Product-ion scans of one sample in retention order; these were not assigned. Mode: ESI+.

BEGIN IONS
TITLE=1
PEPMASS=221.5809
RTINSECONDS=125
102.054 24
102.096 16
120.044 8
130.053 20
148.053 100
156.111 10
162.097 8
164.057 7
176.058 23
189.053 9
205.038 6
END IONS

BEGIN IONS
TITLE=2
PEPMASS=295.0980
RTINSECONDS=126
103.075 52
176.054 100
227.134 37
245.034 75
247.097 50
260.063 55
265.133 37
END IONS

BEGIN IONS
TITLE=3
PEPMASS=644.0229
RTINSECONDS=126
165.064 54
265.947 100
268.050 60
282.116 56
295.090 61
313.096 50
383.195 50
402.151 63
463.001 58
480.098 55
488.007 50
494.132 94
498.120 85
588.042 57
END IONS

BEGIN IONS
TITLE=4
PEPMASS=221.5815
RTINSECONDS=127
84.045 5
91.046 8
92.055 7
102.049 4
120.051 8
124.087 6
126.925 3
130.050 21
148.053 100
148.102 6
176.059 17
177.067 8
178.066 5
186.067 4
END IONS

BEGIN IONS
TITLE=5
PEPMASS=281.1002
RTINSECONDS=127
95.090 9
129.070 9
136.078 11
146.030 11
146.048 11
192.088 9
201.981 5
234.038 12
236.085 6
253.143 10
281.097 100
END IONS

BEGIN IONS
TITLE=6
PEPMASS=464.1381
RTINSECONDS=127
204.098 40
223.135 36
269.026 28
278.066 34
294.096 54
295.096 61
296.095 27
317.077 100
392.296 49
445.237 28
455.229 27
458.688 41
461.232 31
462.222 37
END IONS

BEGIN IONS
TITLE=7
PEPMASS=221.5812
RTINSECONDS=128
84.050 7
86.052 5
102.058 12
103.059 3
108.054 5
120.044 7
130.052 23
134.055 7
148.052 100
176.057 20
177.062 11
190.031 3
195.060 3
203.067 3
END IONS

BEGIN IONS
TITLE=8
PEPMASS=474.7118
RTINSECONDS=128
142.094 17
160.042 100
176.078 22
217.066 52
221.124 23
246.123 33
263.152 32
264.144 17
351.158 19
352.165 14
439.215 31
456.692 15
460.681 14
474.718 29
END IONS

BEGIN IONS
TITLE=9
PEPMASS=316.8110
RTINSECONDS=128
102.092 100
102.116 26
114.041 22
123.080 21
123.120 34
159.967 21
160.043 61
176.097 34
178.071 23
186.083 24
204.098 25
221.125 45
246.122 74
263.149 65
END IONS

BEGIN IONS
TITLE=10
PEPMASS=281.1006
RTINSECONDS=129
100.021 39
136.076 39
146.030 100
146.185 7
218.058 20
246.185 12
250.063 19
250.954 15
254.058 12
279.189 21
END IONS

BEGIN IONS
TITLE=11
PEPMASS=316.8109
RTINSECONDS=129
102.092 16
110.062 20
114.035 18
127.037 21
127.114 19
128.108 18
140.067 19
160.042 45
173.966 17
176.092 26
204.098 29
221.130 29
263.147 100
281.129 16
END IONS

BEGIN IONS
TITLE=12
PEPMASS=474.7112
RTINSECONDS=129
158.084 16
160.042 100
176.068 21
217.059 18
220.045 21
246.119 31
263.150 80
264.139 24
317.109 16
351.153 26
395.683 21
435.713 19
439.217 20
440.218 21
END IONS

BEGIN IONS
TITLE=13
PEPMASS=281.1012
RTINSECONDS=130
136.079 34
146.029 100
147.021 18
147.038 26
185.099 14
196.837 14
197.126 18
204.014 20
250.060 46
263.075 23
265.140 28
END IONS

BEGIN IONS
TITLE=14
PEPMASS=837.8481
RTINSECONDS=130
295.094 47
334.152 24
464.133 28
476.046 23
550.990 17
643.999 19
672.793 19
680.815 17
690.354 22
786.402 23
797.851 46
797.906 17
798.345 100
798.827 18
END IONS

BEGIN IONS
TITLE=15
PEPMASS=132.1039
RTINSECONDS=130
131.124 6
131.159 10
132.080 12
132.103 100
END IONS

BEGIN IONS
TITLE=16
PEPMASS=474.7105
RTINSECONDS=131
132.119 27
160.040 100
162.040 24
176.089 23
204.113 27
246.124 70
263.142 70
264.133 23
311.117 26
407.185 29
421.207 25
439.159 32
449.686 23
459.165 32
END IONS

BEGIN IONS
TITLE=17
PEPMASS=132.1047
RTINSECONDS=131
86.102 59
97.051 5
132.101 100
END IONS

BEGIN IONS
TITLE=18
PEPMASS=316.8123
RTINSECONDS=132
98.061 11
114.035 11
115.040 10
140.071 34
158.081 22
160.042 98
161.048 11
176.071 28
176.091 39
217.063 19
221.124 13
246.118 26
263.146 100
264.152 20
END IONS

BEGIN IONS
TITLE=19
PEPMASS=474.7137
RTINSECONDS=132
160.045 100
176.066 18
176.100 18
217.064 23
221.117 26
222.123 16
245.133 17
246.115 29
263.141 39
264.139 21
307.121 15
335.134 16
439.213 20
458.667 16
END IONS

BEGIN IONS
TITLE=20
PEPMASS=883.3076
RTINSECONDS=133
176.056 3
295.090 100
296.094 16
313.103 3
442.145 13
443.136 7
550.247 3
649.838 3
700.850 3
784.240 2
END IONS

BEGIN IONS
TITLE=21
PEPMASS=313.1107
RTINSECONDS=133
153.087 22
160.048 52
176.056 72
202.016 46
203.030 32
205.000 39
217.966 35
222.131 44
233.139 14
237.015 5
263.138 27
268.113 39
290.062 40
295.094 100
END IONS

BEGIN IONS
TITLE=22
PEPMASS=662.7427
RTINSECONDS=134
176.055 8
264.146 4
283.119 5
295.096 100
296.102 20
297.096 6
313.096 5
314.101 3
442.139 15
442.193 5
443.175 7
467.032 4
511.433 4
600.319 5
END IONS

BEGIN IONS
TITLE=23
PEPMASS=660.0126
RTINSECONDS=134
165.008 14
295.098 100
296.099 15
297.088 14
378.189 16
385.198 16
442.178 18
447.011 15
454.051 19
465.127 19
498.109 16
543.530 18
601.837 17
649.036 17
END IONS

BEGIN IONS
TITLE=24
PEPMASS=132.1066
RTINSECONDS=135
75.031 18
85.984 6
86.097 100
97.029 24
112.017 8
113.017 21
113.967 13
END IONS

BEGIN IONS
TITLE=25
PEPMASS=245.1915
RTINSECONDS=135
86.092 16
86.104 17
140.963 17
182.017 9
186.012 14
202.973 6
210.160 10
222.070 14
229.106 9
245.189 100
END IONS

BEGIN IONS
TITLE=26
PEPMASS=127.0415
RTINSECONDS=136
84.967 18
127.038 100
END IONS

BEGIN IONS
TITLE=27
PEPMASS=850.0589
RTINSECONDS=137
159.123 12
236.958 12
299.929 9
391.936 9
491.089 13
523.948 22
543.949 8
544.959 8
569.987 8
675.969 13
678.995 9
807.995 100
808.052 20
809.013 15
END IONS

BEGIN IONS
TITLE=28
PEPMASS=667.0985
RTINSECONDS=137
127.092 14
177.095 11
203.105 12
334.863 9
353.947 10
389.195 11
400.976 10
519.074 10
546.692 9
551.950 9
568.033 9
582.268 9
622.026 100
623.011 13
END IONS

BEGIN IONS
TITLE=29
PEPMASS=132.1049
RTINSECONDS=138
86.100 100
101.032 35
113.964 44
END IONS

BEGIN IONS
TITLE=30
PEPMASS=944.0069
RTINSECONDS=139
286.134 23
389.941 27
421.189 22
478.706 26
504.897 21
516.064 20
524.878 23
677.980 21
704.604 22
715.240 22
802.008 20
810.512 31
898.939 21
944.003 100
END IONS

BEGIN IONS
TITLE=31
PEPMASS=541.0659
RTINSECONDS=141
156.012 39
215.141 6
269.131 6
270.990 4
271.031 100
272.031 12
293.010 7
296.052 5
315.998 4
324.860 4
370.145 4
473.041 6
498.498 7
507.506 5
END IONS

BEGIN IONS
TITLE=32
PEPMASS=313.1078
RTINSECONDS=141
91.055 27
120.042 31
149.060 26
160.046 25
176.059 100
176.094 29
177.059 23
232.106 38
248.884 24
266.158 21
269.064 21
270.122 75
295.086 69
305.141 31
END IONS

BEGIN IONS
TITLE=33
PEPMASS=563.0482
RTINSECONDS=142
143.937 7
185.012 6
213.031 5
269.046 8
292.967 5
293.016 100
293.951 6
294.021 18
294.106 6
295.012 7
311.026 6
335.103 12
425.007 6
506.104 5
END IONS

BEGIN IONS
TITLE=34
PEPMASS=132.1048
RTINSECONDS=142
86.098 31
87.103 9
115.073 5
132.102 100
END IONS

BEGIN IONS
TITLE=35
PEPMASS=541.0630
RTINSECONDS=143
156.013 36
158.009 4
245.142 3
270.965 3
271.030 100
271.083 3
272.036 18
273.025 16
357.156 3
444.180 4
460.168 3
484.899 4
505.744 3
525.262 3
END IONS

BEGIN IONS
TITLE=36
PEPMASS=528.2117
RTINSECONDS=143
110.064 33
140.073 100
160.042 27
194.100 27
215.111 19
244.128 15
257.015 16
260.105 14
260.221 15
273.034 15
301.058 22
335.114 14
351.152 42
510.193 16
END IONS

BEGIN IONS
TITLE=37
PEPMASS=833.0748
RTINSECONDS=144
293.014 100
294.019 11
295.013 11
311.029 6
563.034 12
564.046 3
565.045 2
END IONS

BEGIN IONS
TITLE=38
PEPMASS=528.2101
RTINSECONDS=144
140.072 100
141.067 25
158.082 43
160.045 63
194.101 45
194.117 29
217.065 60
257.130 29
271.031 32
333.148 76
351.155 92
352.155 36
369.163 24
528.209 30
END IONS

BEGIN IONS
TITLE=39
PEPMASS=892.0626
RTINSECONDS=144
108.048 4
156.015 7
157.012 5
271.032 50
272.033 14
273.021 5
293.022 5
415.958 4
475.988 4
540.008 9
622.027 100
623.030 15
676.908 5
873.680 4
END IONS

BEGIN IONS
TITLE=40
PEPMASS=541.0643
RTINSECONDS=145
156.012 24
157.015 2
181.087 2
269.132 3
271.032 100
272.033 16
273.034 6
438.896 2
478.252 2
END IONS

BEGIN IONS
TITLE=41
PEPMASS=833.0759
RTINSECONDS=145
152.074 8
164.924 9
222.912 10
264.899 11
293.016 100
294.012 16
295.005 19
311.017 9
563.037 17
666.282 9
673.821 8
703.823 10
722.955 10
728.047 11
END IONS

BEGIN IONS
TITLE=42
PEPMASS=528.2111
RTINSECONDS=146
110.062 23
140.072 62
150.051 9
160.038 15
176.090 20
194.101 38
195.101 12
217.063 17
351.157 100
352.159 19
369.166 37
510.185 12
511.201 12
528.206 29
END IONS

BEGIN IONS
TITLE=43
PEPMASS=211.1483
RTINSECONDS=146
99.050 100
109.064 96
114.058 71
138.127 45
188.973 55
189.961 34
193.036 67
END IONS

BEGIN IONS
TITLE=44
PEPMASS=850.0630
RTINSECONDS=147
377.140 42
421.122 24
521.075 26
563.957 24
644.008 28
660.602 31
675.970 32
677.195 24
695.979 26
808.006 100
809.011 58
821.247 34
824.150 28
850.068 56
END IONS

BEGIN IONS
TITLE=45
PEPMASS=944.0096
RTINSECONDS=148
189.098 35
269.139 41
293.022 33
400.962 33
450.851 47
548.114 39
557.796 100
582.281 39
591.927 35
715.933 33
739.024 34
745.852 52
775.925 51
885.756 36
END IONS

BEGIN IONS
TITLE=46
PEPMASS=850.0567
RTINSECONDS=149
168.062 17
193.112 19
227.112 15
256.964 16
359.961 22
402.801 16
472.234 19
519.469 18
661.986 19
808.005 100
809.006 67
810.912 17
847.355 20
850.049 24
END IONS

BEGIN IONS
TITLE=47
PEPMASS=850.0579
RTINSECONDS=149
254.967 21
285.129 18
297.923 15
340.925 26
348.085 15
387.135 13
393.955 16
457.119 22
523.959 14
543.945 18
793.131 27
808.015 100
809.995 15
810.873 17
END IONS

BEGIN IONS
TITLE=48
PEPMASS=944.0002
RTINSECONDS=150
167.040 34
194.116 27
256.169 25
392.148 28
396.198 24
558.130 36
586.420 31
628.200 32
678.886 29
696.101 30
774.729 26
892.897 28
893.774 23
943.987 100
END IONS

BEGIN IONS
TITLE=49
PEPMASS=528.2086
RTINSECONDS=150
98.060 5
110.059 8
140.071 30
160.047 7
176.091 18
194.103 15
195.101 4
333.144 4
335.101 6
351.153 100
352.160 25
369.167 29
492.184 4
510.193 7
END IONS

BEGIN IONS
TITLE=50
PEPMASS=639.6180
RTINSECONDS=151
143.075 15
189.085 23
217.081 32
218.086 15
245.075 24
251.103 25
612.612 60
612.952 100
612.995 17
613.289 50
613.615 23
613.946 30
618.860 16
635.608 15
END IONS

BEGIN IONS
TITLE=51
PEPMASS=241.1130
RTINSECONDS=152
84.082 16
114.037 24
130.090 24
147.119 20
148.115 11
156.048 8
160.041 100
161.037 23
162.033 10
202.033 14
203.079 10
217.063 12
218.109 9
222.044 15
END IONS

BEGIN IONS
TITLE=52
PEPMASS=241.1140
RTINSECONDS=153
84.083 23
91.055 4
114.037 8
130.087 10
141.102 5
147.113 23
160.044 100
161.048 6
176.073 4
203.081 4
204.135 7
217.063 12
218.109 9
220.044 6
END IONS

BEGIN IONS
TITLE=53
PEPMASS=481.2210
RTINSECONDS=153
84.082 13
89.018 15
123.043 12
147.113 18
166.083 14
171.064 23
174.056 13
202.035 14
204.133 35
217.062 33
220.042 39
309.127 14
322.177 100
335.114 26
END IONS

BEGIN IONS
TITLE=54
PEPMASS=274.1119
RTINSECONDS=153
153.090 12
213.940 11
228.105 41
229.108 6
256.151 9
272.185 14
274.110 100
END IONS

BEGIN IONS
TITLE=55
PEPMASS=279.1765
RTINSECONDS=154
86.098 100
120.086 16
121.082 15
123.120 16
164.057 13
166.090 17
167.089 27
171.125 22
183.913 15
227.110 17
257.990 13
260.224 15
261.079 15
279.173 42
END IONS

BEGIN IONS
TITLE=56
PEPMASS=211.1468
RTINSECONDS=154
109.101 5
189.029 23
211.148 100
END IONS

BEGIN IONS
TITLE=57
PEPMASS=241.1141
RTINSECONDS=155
84.080 42
91.058 13
114.040 10
130.088 15
147.114 29
148.123 5
160.043 100
161.043 13
162.048 7
166.056 6
176.073 6
204.139 9
217.055 6
220.043 9
END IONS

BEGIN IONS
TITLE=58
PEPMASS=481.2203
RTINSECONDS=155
84.081 22
130.085 27
160.050 43
176.070 32
202.098 30
204.135 49
220.037 24
263.141 23
284.137 25
322.175 56
344.165 32
459.249 24
470.030 22
481.216 100
END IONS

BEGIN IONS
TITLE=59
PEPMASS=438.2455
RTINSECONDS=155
136.072 96
158.052 82
166.085 61
180.090 91
194.973 52
197.114 73
231.985 62
234.738 54
242.056 52
245.988 66
297.051 58
318.080 59
366.953 100
419.034 87
END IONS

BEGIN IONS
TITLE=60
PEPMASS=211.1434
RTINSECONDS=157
126.975 89
149.065 62
151.117 17
155.020 100
166.979 19
185.974 98
198.987 61
END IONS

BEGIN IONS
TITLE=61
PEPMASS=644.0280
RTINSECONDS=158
223.154 69
314.174 57
319.098 56
327.038 85
351.209 100
358.401 57
420.105 69
459.162 57
470.286 50
507.811 53
517.918 50
544.906 49
589.429 51
607.224 50
END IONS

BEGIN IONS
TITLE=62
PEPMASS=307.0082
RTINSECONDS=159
91.057 21
114.040 12
120.011 10
125.102 11
127.043 10
160.043 100
161.041 9
176.071 8
176.994 9
232.031 8
241.027 33
243.041 12
288.071 16
305.175 19
END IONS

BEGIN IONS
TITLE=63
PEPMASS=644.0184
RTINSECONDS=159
180.034 18
241.030 33
243.111 25
295.017 17
347.048 21
356.957 21
360.042 18
361.205 26
409.007 18
575.129 26
604.260 29
625.694 23
626.605 27
644.010 100
END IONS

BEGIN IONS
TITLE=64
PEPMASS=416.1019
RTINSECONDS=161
120.010 27
130.066 21
153.981 27
160.044 33
177.024 21
239.125 22
241.024 42
256.006 22
266.962 29
285.024 30
288.076 22
328.999 27
352.995 24
416.097 100
END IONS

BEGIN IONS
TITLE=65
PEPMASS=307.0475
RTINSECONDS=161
100.075 12
114.038 25
122.028 25
123.120 11
130.063 10
159.019 13
160.041 100
231.038 20
241.025 16
275.077 14
291.180 15
301.105 13
305.032 21
307.047 14
END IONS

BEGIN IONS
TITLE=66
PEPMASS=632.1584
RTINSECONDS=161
130.051 16
202.037 26
221.059 16
235.023 19
243.129 15
245.143 15
273.106 17
298.051 93
300.065 15
370.086 23
473.116 59
575.113 18
586.044 24
632.155 100
END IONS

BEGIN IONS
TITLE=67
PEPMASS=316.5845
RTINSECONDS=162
114.036 14
118.087 11
148.081 10
154.000 10
160.044 100
176.070 13
177.031 45
180.055 12
217.062 13
224.971 11
247.119 13
257.015 11
265.065 11
298.051 28
END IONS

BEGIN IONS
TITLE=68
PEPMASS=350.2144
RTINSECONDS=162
102.094 43
115.040 57
137.079 34
137.094 38
159.069 56
181.163 64
202.117 100
203.094 56
216.117 37
277.144 48
291.184 31
324.206 32
329.191 45
348.290 39
END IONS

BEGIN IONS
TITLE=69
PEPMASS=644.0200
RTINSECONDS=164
201.116 99
213.013 87
286.130 83
286.802 74
292.108 90
295.140 79
346.052 77
360.035 88
390.199 100
402.028 68
404.028 98
430.179 83
495.784 82
529.876 69
END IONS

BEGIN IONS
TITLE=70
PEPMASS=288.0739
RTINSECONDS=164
91.057 7
114.037 10
122.029 6
148.077 3
151.983 11
160.043 100
161.046 5
176.072 9
195.026 4
217.064 6
220.043 5
241.032 48
242.029 4
243.025 4
END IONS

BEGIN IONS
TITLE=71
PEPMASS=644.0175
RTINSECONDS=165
102.059 24
169.048 24
199.955 29
226.074 38
257.000 19
272.077 18
305.089 15
314.139 13
319.198 25
420.899 32
431.189 12
486.967 20
492.299 15
644.011 100
END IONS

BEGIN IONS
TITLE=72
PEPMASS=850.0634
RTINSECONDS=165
140.998 16
147.070 14
160.043 19
206.048 16
229.098 19
241.032 15
320.910 14
371.129 14
435.804 15
676.003 17
700.862 16
807.997 100
808.985 26
809.021 27
END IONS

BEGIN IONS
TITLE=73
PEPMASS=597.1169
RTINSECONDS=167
185.890 47
241.038 50
242.022 51
253.134 94
254.142 62
281.121 58
297.082 66
413.267 52
416.096 80
436.027 55
438.069 76
477.113 49
550.282 53
575.126 100
END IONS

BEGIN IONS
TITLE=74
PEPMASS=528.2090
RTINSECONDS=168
110.060 9
140.069 16
176.072 10
194.101 17
217.069 13
351.152 21
352.164 13
369.166 20
370.179 9
457.926 9
525.284 100
526.102 10
526.297 47
528.206 9
END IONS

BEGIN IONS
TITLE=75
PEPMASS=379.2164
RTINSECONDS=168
122.025 10
145.060 14
159.063 12
160.043 100
176.069 16
177.034 13
202.107 28
213.099 11
216.121 14
217.064 22
231.045 11
260.114 34
298.051 32
335.106 13
END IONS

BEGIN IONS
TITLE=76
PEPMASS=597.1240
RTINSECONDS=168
142.075 78
202.106 58
205.101 82
279.115 55
289.000 62
331.110 52
378.446 57
403.971 100
423.980 74
510.192 65
520.162 60
553.140 58
578.044 61
594.950 65
END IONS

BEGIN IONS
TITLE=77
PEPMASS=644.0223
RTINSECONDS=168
147.113 84
174.073 64
322.981 92
357.223 61
409.959 80
432.808 62
478.584 91
494.817 77
568.610 85
571.323 96
585.270 69
613.069 73
632.674 100
640.964 68
END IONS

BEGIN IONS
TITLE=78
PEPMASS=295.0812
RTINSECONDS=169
114.038 33
115.021 14
118.095 21
122.027 22
136.031 14
148.078 36
160.043 100
171.062 17
176.071 94
192.010 15
217.062 23
220.039 20
239.001 19
289.097 17
END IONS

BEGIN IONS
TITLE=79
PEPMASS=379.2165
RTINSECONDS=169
114.037 16
160.045 100
177.034 21
195.020 17
196.152 11
202.112 20
217.062 12
221.041 12
235.024 25
286.138 15
298.054 32
315.022 11
335.112 16
374.717 17
END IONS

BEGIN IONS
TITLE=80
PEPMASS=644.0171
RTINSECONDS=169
195.103 24
255.055 24
256.175 38
279.122 25
382.886 39
383.181 24
476.033 24
492.860 39
510.018 24
510.969 26
518.522 24
575.161 25
623.131 53
644.014 100
END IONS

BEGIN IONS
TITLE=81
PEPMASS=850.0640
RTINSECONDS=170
172.080 16
201.023 14
236.959 14
245.938 27
411.954 14
468.867 20
518.992 15
575.128 14
666.990 18
675.981 25
712.394 18
808.004 100
808.124 17
809.010 31
END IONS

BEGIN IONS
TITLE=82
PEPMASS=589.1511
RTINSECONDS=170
134.030 47
219.893 36
220.049 100
281.076 40
283.871 44
297.084 48
331.215 43
335.123 38
430.117 85
433.502 50
456.122 53
456.808 47
471.014 41
558.209 47
END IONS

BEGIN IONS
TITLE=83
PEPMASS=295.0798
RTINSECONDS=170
91.057 30
105.003 15
114.036 13
122.031 39
123.118 18
134.029 43
160.046 100
161.042 14
176.070 28
209.031 18
217.059 39
220.050 47
231.954 17
270.077 18
END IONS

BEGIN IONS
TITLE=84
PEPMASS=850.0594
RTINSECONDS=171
129.100 17
182.054 22
193.094 21
246.919 25
295.179 21
394.889 20
600.165 17
675.965 19
758.375 17
807.998 100
809.012 59
823.138 18
846.804 29
850.072 43
END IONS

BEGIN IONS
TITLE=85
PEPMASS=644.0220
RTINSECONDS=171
201.149 60
225.172 54
423.085 53
439.840 70
455.091 89
481.910 90
491.214 79
520.119 59
525.978 58
551.954 73
592.285 60
627.191 51
633.013 70
641.511 100
END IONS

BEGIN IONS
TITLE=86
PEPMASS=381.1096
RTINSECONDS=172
159.007 11
160.042 100
175.091 18
181.154 10
220.037 10
221.043 10
231.045 23
233.026 11
242.158 12
271.076 12
298.061 31
305.056 16
378.459 18
379.269 13
END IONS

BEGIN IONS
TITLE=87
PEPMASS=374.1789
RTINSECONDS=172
97.064 5
116.073 100
117.076 13
120.080 7
129.019 5
137.019 7
143.092 5
185.016 7
186.097 10
202.890 5
231.113 49
232.107 5
234.977 11
259.107 14
END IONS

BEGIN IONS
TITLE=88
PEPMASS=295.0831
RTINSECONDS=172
114.041 29
132.099 36
134.027 100
135.032 18
148.079 18
160.046 99
161.045 28
176.072 66
215.147 20
219.054 19
220.044 18
257.019 19
279.086 25
293.150 65
END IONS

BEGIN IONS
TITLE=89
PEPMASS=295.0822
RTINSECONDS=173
114.039 12
132.104 14
134.021 23
160.044 100
161.036 9
176.066 32
177.075 12
179.108 15
220.924 10
276.126 10
276.944 14
277.122 9
279.085 12
293.145 11
END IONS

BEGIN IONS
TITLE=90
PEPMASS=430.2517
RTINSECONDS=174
91.053 44
101.025 35
115.044 31
159.067 26
160.083 29
174.063 52
216.124 100
309.037 34
314.203 33
323.020 31
332.893 44
335.137 28
397.061 35
410.468 41
END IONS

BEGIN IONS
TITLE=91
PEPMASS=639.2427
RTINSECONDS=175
129.090 6
160.052 7
213.113 7
221.085 6
253.133 18
254.135 13
270.152 6
309.128 17
331.111 100
332.123 6
333.113 14
353.019 8
353.120 37
637.220 10
END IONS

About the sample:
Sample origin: Homo sapiens
Acquired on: maXis
Preparation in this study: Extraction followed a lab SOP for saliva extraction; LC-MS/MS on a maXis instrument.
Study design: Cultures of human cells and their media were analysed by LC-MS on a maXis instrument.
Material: cell culture
Method: maXis
Dataset: Human cell cultures
